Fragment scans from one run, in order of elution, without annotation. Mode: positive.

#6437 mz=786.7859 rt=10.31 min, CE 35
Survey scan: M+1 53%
105.070|731, 369.353|77, 680.706|79, 682.723|372, 786.785|10000

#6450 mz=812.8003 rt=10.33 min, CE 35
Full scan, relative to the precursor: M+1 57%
105.070|597, 340.300|63, 706.723|82, 708.738|284, 812.801|10000

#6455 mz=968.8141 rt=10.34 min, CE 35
104.124|4500, 119.865|4211, 133.085|10000, 165.852|6167, 177.174|6123, 236.028|5918, 260.124|5928, 312.948|5933, 476.038|6807, 647.800|7300, 867.050|7549

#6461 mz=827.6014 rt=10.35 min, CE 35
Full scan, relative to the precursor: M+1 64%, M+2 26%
91.954|106, 91.958|170, 95.085|54, 399.326|245, 431.299|93, 799.596|170, 827.600|10000

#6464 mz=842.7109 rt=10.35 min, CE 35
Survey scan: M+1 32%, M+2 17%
130.065|6191, 131.068|1005, 340.300|10000, 341.304|5952, 439.343|220, 778.804|246

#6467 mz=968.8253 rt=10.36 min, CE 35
104.864|3875, 108.878|4534, 108.982|5542, 118.904|6104, 121.993|5933, 133.086|8350, 144.109|6167, 234.785|8989, 246.937|8784, 264.288|7114, 287.151|10000, 294.096|7808, 299.154|8496, 365.795|8086, 401.681|8657, 753.269|7817

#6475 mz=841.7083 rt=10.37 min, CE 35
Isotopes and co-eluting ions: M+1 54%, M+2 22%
130.065|4851, 340.300|10000, 777.804|300

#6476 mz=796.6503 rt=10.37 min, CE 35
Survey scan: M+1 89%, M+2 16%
130.065|6616, 227.201|333, 340.300|10000

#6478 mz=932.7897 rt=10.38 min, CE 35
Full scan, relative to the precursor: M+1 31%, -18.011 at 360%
158.179|4402, 164.847|4622, 227.085|4832, 242.748|4839, 251.745|4634, 259.937|4807, 279.100|5098, 295.174|4912, 352.267|5132, 537.645|5986, 575.030|5645, 577.518|8896, 615.499|6694, 633.502|10000, 691.032|6421, 764.048|5557, 822.245|5293, 932.784|6997

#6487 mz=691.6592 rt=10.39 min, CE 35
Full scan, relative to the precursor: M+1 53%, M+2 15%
173.460|269, 691.658|10000

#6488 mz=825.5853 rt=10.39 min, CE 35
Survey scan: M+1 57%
353.284|104, 367.300|192, 397.310|134, 399.271|143, 431.298|256, 441.282|252, 797.590|4919, 807.575|116, 825.585|10000

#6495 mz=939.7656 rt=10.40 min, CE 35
110.118|733, 113.919|673, 125.030|781, 174.928|966, 210.023|1063, 343.019|1184, 447.884|1200, 494.858|1339, 507.903|1404, 600.410|1221, 665.501|1282, 939.758|10000

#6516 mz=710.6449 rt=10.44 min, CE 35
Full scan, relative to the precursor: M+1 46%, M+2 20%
81.070|382, 95.086|705, 109.102|575, 133.102|310, 135.118|451, 147.118|985, 149.133|328, 161.134|807, 175.149|594, 243.213|360, 257.228|311, 264.270|373, 367.340|384, 369.355|10000, 493.429|414, 496.275|355, 633.643|313, 665.466|612

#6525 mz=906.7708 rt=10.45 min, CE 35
94.901|2198, 95.085|3088, 112.847|2751, 144.171|3494, 217.183|4016, 270.793|3757, 284.209|4907, 293.211|10000, 357.801|4617, 423.909|5049, 429.090|6035, 485.051|4509, 487.990|4285, 577.519|4426, 579.535|4358, 605.475|5620, 633.511|5762

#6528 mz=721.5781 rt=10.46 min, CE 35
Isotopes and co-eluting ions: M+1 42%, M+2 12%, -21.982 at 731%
264.271|285, 292.302|101, 347.295|201, 397.233|106, 397.278|3608, 658.656|192, 721.584|10000

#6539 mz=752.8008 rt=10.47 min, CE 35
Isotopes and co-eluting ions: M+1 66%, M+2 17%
227.200|64, 682.723|1176, 752.801|10000

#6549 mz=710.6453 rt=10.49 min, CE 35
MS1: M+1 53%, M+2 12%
81.070|362, 95.086|537, 109.102|473, 121.102|248, 135.118|538, 147.118|1042, 149.133|288, 161.134|853, 175.149|465, 189.165|232, 203.181|228, 215.181|265, 243.212|349, 259.244|309, 367.339|279, 369.314|231, 369.326|259, 369.355|10000

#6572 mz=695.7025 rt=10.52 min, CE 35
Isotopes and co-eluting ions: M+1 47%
82.065|426, 133.086|244, 241.086|829, 252.269|826, 253.272|519, 264.269|10000, 265.272|6860, 282.279|1455, 283.283|736, 297.149|243, 368.391|221, 369.353|439, 603.626|234, 615.627|1632, 632.633|468, 633.577|289, 633.638|9131

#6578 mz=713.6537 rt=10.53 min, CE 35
89.060|443, 100.021|428, 109.102|494, 147.117|511, 148.121|582, 260.248|514, 282.281|872, 283.284|520, 292.301|762, 310.313|2075, 311.316|1385, 369.355|2101, 370.359|4067, 371.362|4587, 372.366|1892, 677.611|456, 677.670|1777, 695.680|10000

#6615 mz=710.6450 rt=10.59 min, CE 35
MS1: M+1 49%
81.070|339, 95.086|338, 97.102|241, 109.102|432, 133.102|322, 135.118|559, 147.118|1003, 149.133|303, 161.134|845, 175.150|494, 215.180|265, 233.228|298, 243.212|374, 259.243|308, 367.339|370, 369.356|10000, 370.359|439, 371.362|265

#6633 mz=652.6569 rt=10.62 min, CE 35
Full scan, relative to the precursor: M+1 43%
81.070|263, 89.060|348, 95.085|488, 133.086|258, 254.285|295, 264.269|887, 265.272|953, 266.284|1473, 284.295|2253, 302.305|415, 312.326|204, 368.390|1619, 616.637|717, 634.589|329, 634.650|10000, 652.660|1826

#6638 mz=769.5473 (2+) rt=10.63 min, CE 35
131.070|1057, 133.086|10000, 173.459|8892, 173.468|1324, 175.097|1296, 177.112|5713, 199.126|850, 221.139|2739, 283.174|894, 309.192|1187, 341.342|1979, 385.369|880, 763.320|837, 769.545|2671, 976.746|812, 1092.678|927, 1124.819|913, 1256.893|1204

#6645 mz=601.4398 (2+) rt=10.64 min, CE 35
133.086|3540, 158.633|640, 173.462|10000, 177.112|611, 177.614|677, 201.994|665, 207.939|635, 210.237|637, 221.138|634, 281.605|728, 306.002|636, 416.257|1149, 417.259|974, 603.561|1338, 699.193|765, 1055.342|640, 1121.661|787, 1144.987|710

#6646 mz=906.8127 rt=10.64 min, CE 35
94.045|4468, 133.086|10000, 135.879|5605, 165.827|6216, 376.821|7788, 423.093|7422, 656.652|8804

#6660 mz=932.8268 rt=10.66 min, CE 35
113.070|2664, 120.837|2306, 159.806|3572, 282.138|3684, 293.211|7480, 314.952|3835, 425.850|3564, 504.686|4600, 587.502|5625, 631.490|6323, 633.191|4202, 633.511|10000, 756.305|4382, 773.631|4148, 932.831|6328

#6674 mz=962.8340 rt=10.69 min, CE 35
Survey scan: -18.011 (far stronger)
144.083|421, 153.872|433, 171.095|500, 277.336|545, 300.145|881, 357.272|609, 482.936|541, 566.547|600, 736.531|670, 962.832|10000

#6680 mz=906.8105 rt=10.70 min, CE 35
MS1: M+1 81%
101.065|4407, 133.086|4841, 182.119|6177, 213.188|5928, 291.336|6484, 334.935|5913, 357.203|6943, 384.136|6685, 490.451|7344, 577.518|10000

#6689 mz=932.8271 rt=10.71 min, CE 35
119.025|5112, 122.955|5083, 123.982|4277, 146.947|5010, 160.839|6030, 172.960|5830, 261.221|8130, 412.770|7305, 470.883|7812, 480.889|7915, 633.510|10000, 794.502|8506, 827.530|7646, 932.823|7104

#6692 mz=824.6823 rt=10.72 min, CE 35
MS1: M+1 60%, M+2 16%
130.065|10000, 340.300|7993, 368.332|7808, 484.927|213, 551.501|573

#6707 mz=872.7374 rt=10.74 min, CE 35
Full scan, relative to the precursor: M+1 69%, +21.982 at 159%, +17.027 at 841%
130.065|2441, 235.171|1948, 277.216|3713, 341.304|2402, 384.280|2015, 391.782|1931, 395.327|1998, 467.799|2025, 577.521|2268, 578.523|3462, 587.098|2080, 590.486|3352, 615.497|2549, 616.500|2629, 635.084|2255, 752.794|2104, 799.601|3176, 872.738|10000

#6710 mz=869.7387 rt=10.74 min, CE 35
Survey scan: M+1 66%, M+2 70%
130.065|9971, 155.110|219, 173.176|235, 200.130|225, 339.388|271, 340.300|10000, 353.140|265, 368.332|9951, 402.101|219, 507.803|279, 553.508|249, 561.440|250, 570.798|233, 585.615|331, 797.809|307

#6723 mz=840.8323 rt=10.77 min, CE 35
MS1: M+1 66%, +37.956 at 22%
105.070|827, 227.200|141, 734.757|60, 736.769|518, 840.832|10000

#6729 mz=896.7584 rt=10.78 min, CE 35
95.951|819, 116.133|1147, 117.990|1070, 130.065|10000, 131.069|1312, 207.182|1323, 219.941|1495, 244.085|1445, 366.317|5295, 367.319|4493, 368.332|6126, 369.336|2983, 496.500|1509, 539.151|1720, 549.809|2034, 588.068|2052, 752.627|1677

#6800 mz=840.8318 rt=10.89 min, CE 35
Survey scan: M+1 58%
105.070|640, 201.964|91, 202.131|82, 212.106|88, 227.201|113, 233.770|87, 241.856|105, 245.762|97, 247.900|90, 256.152|86, 276.271|97, 284.042|106, 305.021|109, 368.331|139, 559.739|119, 736.769|381, 776.802|144, 840.832|10000

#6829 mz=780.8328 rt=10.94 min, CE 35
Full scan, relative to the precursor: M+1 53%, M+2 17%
710.754|1429, 780.832|10000

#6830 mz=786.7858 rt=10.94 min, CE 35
105.070|93, 682.722|150, 786.785|10000

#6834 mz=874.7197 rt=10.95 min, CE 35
95.086|1696, 95.108|814, 97.976|579, 111.005|720, 114.023|694, 114.872|687, 121.101|844, 577.517|1868, 601.517|1678, 609.370|1219, 639.998|1383, 768.079|1368, 874.721|10000

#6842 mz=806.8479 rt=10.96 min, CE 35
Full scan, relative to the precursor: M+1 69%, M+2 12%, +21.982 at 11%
89.648|107, 89.652|157, 173.462|205, 736.692|53, 736.770|1321, 806.848|10000

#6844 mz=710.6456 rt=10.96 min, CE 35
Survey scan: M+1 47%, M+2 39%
89.060|1048, 133.087|930, 161.133|1058, 161.928|637, 292.302|2086, 310.313|2053, 328.322|995, 369.356|6094, 439.209|703, 496.272|1188, 497.278|1852, 511.436|612, 553.338|801, 609.401|1355, 665.467|1632, 674.684|961, 692.697|10000, 710.648|1031

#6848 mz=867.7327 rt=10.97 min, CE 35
103.067|1711, 124.099|1581, 347.299|2251, 348.738|2437, 543.596|2448, 548.477|2662, 549.118|2635, 551.503|2904, 552.509|4469, 576.508|5105, 585.484|2681, 630.394|2509, 693.839|2531, 747.511|3086, 750.964|2616, 867.737|10000

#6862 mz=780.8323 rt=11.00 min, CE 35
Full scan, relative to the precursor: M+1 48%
710.754|1193, 762.726|58, 780.832|10000

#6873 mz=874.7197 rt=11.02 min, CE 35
94.992|1638, 109.101|2025, 180.824|2542, 224.135|2800, 238.221|2496, 241.173|2720, 273.698|2668, 525.590|2957, 590.866|4026, 874.718|10000

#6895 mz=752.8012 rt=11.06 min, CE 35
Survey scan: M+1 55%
89.060|61, 163.039|82, 227.201|178, 305.296|50, 324.204|60, 384.993|55, 437.333|56, 466.910|51, 529.453|64, 682.723|260, 711.776|56, 752.801|10000

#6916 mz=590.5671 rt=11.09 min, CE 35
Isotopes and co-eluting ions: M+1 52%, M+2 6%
173.457|214, 173.466|139, 590.566|10000

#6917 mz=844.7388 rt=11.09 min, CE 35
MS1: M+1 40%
89.060|8525, 133.086|9189, 189.930|3435, 205.981|4473, 399.327|10000, 425.429|4084, 542.308|4949, 682.136|4282, 776.383|4893, 789.344|5454, 796.665|4260, 844.746|6147

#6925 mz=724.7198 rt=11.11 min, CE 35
89.060|7266, 126.072|3308, 133.086|7627, 216.965|3032, 218.905|3494, 379.836|3870, 531.770|3621, 580.204|3857, 623.277|3533, 706.714|10000, 718.002|3904, 724.727|6377

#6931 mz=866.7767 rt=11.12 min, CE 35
95.086|4080, 122.842|4448, 133.086|10000, 147.863|4780, 148.007|4221, 177.113|5396, 204.849|5522, 248.963|5796, 300.880|5791, 415.390|6099, 551.502|9648, 593.508|9829, 746.580|7441, 838.267|6479

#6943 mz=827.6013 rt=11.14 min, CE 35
95.085|233, 97.101|216, 117.993|202, 133.978|220, 135.117|340, 137.060|899, 158.054|270, 166.004|254, 200.217|278, 218.196|338, 221.231|318, 247.242|660, 275.236|490, 399.326|10000, 544.429|298, 827.602|7622

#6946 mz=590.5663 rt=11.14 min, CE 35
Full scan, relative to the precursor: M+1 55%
590.433|69, 590.448|54, 590.566|10000, 590.624|72

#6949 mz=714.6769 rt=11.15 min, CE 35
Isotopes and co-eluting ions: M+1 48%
87.068|1976, 90.878|1616, 177.113|1947, 283.265|2363, 354.144|2024, 369.355|10000, 384.930|2137, 389.118|1927, 408.425|1913, 714.674|3611

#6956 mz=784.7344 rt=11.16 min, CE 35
95.085|7838, 107.085|8151, 109.101|10000, 121.101|7637, 122.970|5184, 125.986|4902, 135.116|6025, 149.133|6773, 163.062|6155, 190.166|6714, 275.800|7193, 280.220|7278, 368.332|7332, 383.466|7507, 480.518|7368, 555.072|8648, 591.856|7739, 628.561|7547

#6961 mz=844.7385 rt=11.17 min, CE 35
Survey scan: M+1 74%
89.060|8335, 95.085|4165, 108.141|2600, 109.004|2649, 111.087|2781, 119.086|3105, 125.073|3857, 133.086|9507, 175.899|3884, 185.170|4600, 268.920|4368, 399.327|10000, 411.119|4438, 652.352|5005, 844.744|6318

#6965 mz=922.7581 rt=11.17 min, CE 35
133.086|655, 265.252|465, 276.894|500, 286.763|479, 319.226|518, 338.793|476, 437.216|530, 479.922|569, 493.388|1005, 506.367|535, 507.940|538, 507.987|507, 536.581|566, 561.413|576, 575.504|696, 603.536|1027, 604.539|523, 922.755|10000

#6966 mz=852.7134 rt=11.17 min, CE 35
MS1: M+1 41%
130.065|6846, 241.927|263, 368.332|10000, 553.357|390, 624.864|324

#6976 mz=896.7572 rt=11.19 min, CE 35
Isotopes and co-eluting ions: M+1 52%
95.085|6738, 109.101|8830, 123.117|4184, 146.992|4064, 188.864|4856, 228.836|4975, 233.233|4657, 313.896|4944, 368.332|10000, 439.341|5820, 467.373|9608, 480.377|6367, 491.373|7267, 509.382|9516, 549.490|9516, 577.520|9629, 661.026|5687, 714.594|6300

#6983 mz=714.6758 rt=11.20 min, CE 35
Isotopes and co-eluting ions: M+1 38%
81.900|2195, 81.988|2581, 253.071|2515, 259.170|2842, 275.165|2495, 322.359|2532, 369.354|10000, 521.654|2323, 714.677|9536

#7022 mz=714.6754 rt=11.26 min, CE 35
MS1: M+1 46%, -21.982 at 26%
95.086|2537, 136.996|2195, 170.823|2024, 189.914|2253, 218.881|2308, 238.159|2588, 283.264|2649, 347.781|2098, 385.880|2203, 513.482|2264, 714.679|10000

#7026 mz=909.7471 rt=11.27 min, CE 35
126.086|3004, 127.031|2793, 133.086|4437, 177.981|2889, 188.079|3764, 246.225|3557, 263.065|4493, 318.024|3989, 535.536|4177, 619.666|4048, 909.758|10000

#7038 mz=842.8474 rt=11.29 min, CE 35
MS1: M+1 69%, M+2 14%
105.070|486, 543.441|84, 545.455|100, 547.473|73, 571.472|56, 597.487|55, 599.503|99, 601.519|209, 738.785|284, 842.848|10000

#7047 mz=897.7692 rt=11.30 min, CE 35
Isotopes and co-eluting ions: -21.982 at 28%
95.112|2314, 112.070|2179, 121.130|2827, 128.951|2399, 130.065|10000, 137.869|2849, 193.175|3176, 311.211|3152, 368.332|9243, 369.336|9497, 404.115|3645, 510.140|4478, 631.057|3918

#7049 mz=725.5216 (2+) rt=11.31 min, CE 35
133.086|9331, 173.457|10000, 173.467|3521, 177.112|3826, 178.115|1168, 199.125|1053, 221.139|3674, 229.651|1042, 240.326|995, 265.165|983, 341.343|1460, 342.346|1053, 916.569|1082, 917.570|1100, 962.606|1080, 1071.201|1014, 1081.792|1287, 1207.100|1027

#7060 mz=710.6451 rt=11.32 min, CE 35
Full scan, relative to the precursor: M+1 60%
81.992|2642, 87.045|2725, 89.060|4150, 133.087|5723, 250.308|3252, 277.870|3225, 307.919|2788, 369.355|9019, 384.147|3257, 420.729|2891, 430.418|2559, 440.214|3323, 441.213|2825, 496.273|7100, 497.276|9395, 553.339|6133, 609.405|5327, 665.464|10000

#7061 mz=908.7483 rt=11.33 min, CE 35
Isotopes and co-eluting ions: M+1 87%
121.944|2637, 133.086|10000, 146.129|2939, 177.112|3821, 278.148|4136, 284.996|3818, 739.481|4773

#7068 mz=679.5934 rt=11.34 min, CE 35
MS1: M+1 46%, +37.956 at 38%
130.065|7490, 340.300|10000, 679.589|318

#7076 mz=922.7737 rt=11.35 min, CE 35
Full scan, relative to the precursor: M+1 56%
95.085|3445, 111.930|3628, 133.086|8691, 162.977|5068, 190.889|5454, 254.770|5449, 318.025|5459, 489.226|7148, 493.391|10000, 495.405|7344, 504.063|5952, 578.527|6729, 600.441|6304, 622.164|6577, 664.031|7788

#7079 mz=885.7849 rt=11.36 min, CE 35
97.943|3338, 101.914|4198, 135.960|5274, 279.323|6581, 606.380|10000, 871.892|8077

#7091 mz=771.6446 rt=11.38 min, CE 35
87.044|1198, 89.060|4080, 90.090|1331, 91.096|1099, 93.015|1141, 107.145|1542, 107.876|1278, 110.010|1603, 111.851|1478, 121.101|1709, 130.085|1646, 133.086|3169, 200.010|2283, 295.044|2284, 348.081|2343, 771.646|10000

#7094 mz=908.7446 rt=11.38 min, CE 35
102.985|4082, 110.851|4553, 129.878|5548, 133.086|9284, 144.821|5647, 151.991|7705, 155.967|5518, 209.036|10000, 218.821|6545, 221.274|7201, 283.038|7414, 525.520|6831, 533.908|8134, 536.530|7073, 798.403|9087, 845.390|7917

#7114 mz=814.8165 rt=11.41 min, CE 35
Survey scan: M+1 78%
89.059|112, 105.070|128, 133.086|110, 710.755|189, 814.816|10000

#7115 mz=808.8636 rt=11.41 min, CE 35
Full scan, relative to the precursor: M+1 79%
89.872|93, 89.876|179, 738.785|1169, 808.863|10000

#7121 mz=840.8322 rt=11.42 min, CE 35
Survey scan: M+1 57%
105.070|103, 227.200|78, 736.769|188, 840.832|10000

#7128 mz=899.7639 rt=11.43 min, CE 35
122.037|1254, 197.086|1692, 274.083|1791, 555.971|2051, 580.538|3103, 802.507|2325, 899.762|10000

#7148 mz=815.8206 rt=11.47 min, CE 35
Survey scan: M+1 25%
105.070|107, 711.758|122, 815.820|10000

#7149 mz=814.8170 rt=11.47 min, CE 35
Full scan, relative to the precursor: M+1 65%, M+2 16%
89.060|131, 105.070|121, 133.086|127, 710.753|198, 814.816|10000

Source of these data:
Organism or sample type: Homo sapiens
Acquired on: Obitrap ID-X Tribrid
Time: 834 days post-mortem
Material: tibial bone
Clinical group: deceased body donor
Method: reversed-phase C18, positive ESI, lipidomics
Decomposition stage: Skeletonised
Project: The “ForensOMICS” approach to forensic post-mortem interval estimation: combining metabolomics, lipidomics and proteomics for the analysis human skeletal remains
